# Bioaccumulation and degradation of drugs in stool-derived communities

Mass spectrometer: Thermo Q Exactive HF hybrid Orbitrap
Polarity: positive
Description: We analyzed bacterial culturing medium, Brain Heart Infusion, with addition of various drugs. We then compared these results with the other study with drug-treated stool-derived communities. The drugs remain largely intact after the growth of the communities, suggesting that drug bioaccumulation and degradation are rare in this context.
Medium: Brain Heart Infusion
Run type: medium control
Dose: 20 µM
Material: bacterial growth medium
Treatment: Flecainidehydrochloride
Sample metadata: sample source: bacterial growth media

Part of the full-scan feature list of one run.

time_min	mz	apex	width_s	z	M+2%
2.87	507.2690	7.4e5	2	-	-
2.87	287.1173	6.8e5	2	-	-
2.87	458.2975	5.3e5	4	-	-
2.87	369.7295	5.0e5	2	-	-
2.87	488.2833	4.5e5	3	-	-
2.87	423.2228	4.2e5	4	-	-
2.87	346.2087	3.9e5	4	-	-
2.87	428.2621	2.4e6	2	-	-
2.87	416.2140	2.4e6	2	-	-
2.87	600.2990	2.3e6	2	1	-
2.87	442.7478	2.0e6	2	2	-
2.87	365.1056	1.1e6	2	-	-
2.87	559.2726	1.0e6	2	-	-
2.87	409.2203	9.3e5	4	-	-
2.87	403.1826	8.8e5	3	-	-
2.87	300.1667	8.2e5	2	-	-
2.87	358.1721	7.0e5	4	-	-
2.87	318.1299	6.7e5	5	-	-
2.87	214.6345	6.6e5	2	-	-
2.87	529.3344	6.2e5	2	-	-
2.87	303.1745	5.4e5	2	-	-
2.87	325.1132	4.9e5	2	-	-
2.87	223.0748	3.8e5	3	-	-
2.87	248.6658	3.7e5	2	-	-
2.88	414.2714	4.1e6	2	1	-
2.88	405.1982	3.7e6	3	1	-
2.88	373.2448	3.2e6	3	-	-
2.88	375.2355	3.1e6	3	1	-
2.88	661.3314	2.2e6	2	3	-
2.88	294.1673	2.2e6	2	-	-
2.88	418.2662	2.0e6	3	1	-
2.88	187.1260	1.7e6	2	-	-
2.88	724.3151	1.6e6	2	1	-
2.88	435.2085	1.4e6	2	-	-
2.88	444.2816	1.1e6	4	-	-
2.88	398.2039	1.1e6	2	-	-
2.88	267.1011	1.0e6	2	-	-
2.88	198.0874	9.8e5	3	-	-
2.88	147.5874	8.6e5	3	-	-
2.88	174.1601	7.6e5	3	-	-
2.88	352.7267	5.8e5	2	-	-
2.88	432.2819	5.2e5	4	-	-
2.88	373.1835	5.2e5	3	-	-
2.88	278.6764	5.2e5	3	-	-
2.88	422.7355	5.1e5	2	-	-
2.88	515.3187	4.7e5	2	-	-
2.88	402.1985	4.5e5	5	-	-
2.88	377.1670	3.3e5	4	-	-
2.89	369.2498	4.3e6	2	1	-
2.89	179.1285	4.1e6	2	2	-
2.89	357.2497	4.0e6	2	1	-
2.89	443.7427	3.3e6	2	2	-
2.89	375.2236	3.2e6	2	-	-
2.89	185.1285	3.1e6	2	2	-
2.89	360.6876	2.4e6	3	2	-
2.89	400.2556	1.7e6	2	-	-
2.89	416.2618	1.5e6	3	-	-
2.89	383.2038	1.3e6	3	-	-
2.89	617.6511	1.2e6	2	3	-
2.89	111.5591	1.2e6	2	-	-
2.89	384.1880	1.1e6	3	-	-
2.89	589.2828	9.4e5	2	-	-
2.89	419.1774	8.8e5	6	-	-
2.89	111.5616	8.6e5	2	-	-
2.89	381.2134	7.8e5	3	-	-
2.89	485.2355	7.0e5	3	-	-
2.89	626.3873	6.8e5	3	-	-
2.89	349.1906	6.1e5	2	-	-
2.89	250.1656	5.9e5	2	-	-
2.89	68.5461	5.7e5	2	-	-
2.89	460.2756	5.4e5	2	-	-
2.89	272.1971	5.2e5	4	-	-
2.89	474.2676	5.2e5	5	-	-
2.89	224.1393	4.9e5	3	-	-
2.89	421.1925	4.8e5	2	-	-
2.89	313.6972	4.6e5	2	-	-
2.89	68.5473	4.6e5	2	-	-
2.89	499.2987	4.5e5	5	-	-
2.89	172.1207	4.2e5	4	-	-
2.89	318.2026	4.1e5	4	-	-
2.89	608.2960	3.2e5	2	-	-
2.89	331.2090	3.8e6	2	1	-
2.89	679.3528	3.8e6	2	1	-
2.89	549.3037	3.6e6	2	1	-
2.89	402.2463	2.3e6	4	1	-
2.89	422.2507	2.1e6	2	1	-
2.89	275.1553	1.9e6	2	-	-
2.89	345.1770	1.7e6	2	-	-
2.89	388.2558	1.3e6	6	-	-
2.89	546.2403	1.2e6	2	1	-
2.89	412.2192	1.0e6	2	-	-
2.89	425.7248	1.0e6	2	-	-
2.89	476.1615	9.7e5	1	-	-
2.89	455.2254	8.9e5	3	-	-
2.89	489.2305	7.8e5	4	-	-
2.89	386.2035	7.1e5	3	-	-
2.89	764.3651	6.8e5	2	-	-
2.89	521.2767	6.6e5	2	2	-
2.89	229.1548	6.2e5	2	-	-
2.89	257.1609	5.9e5	3	-	-
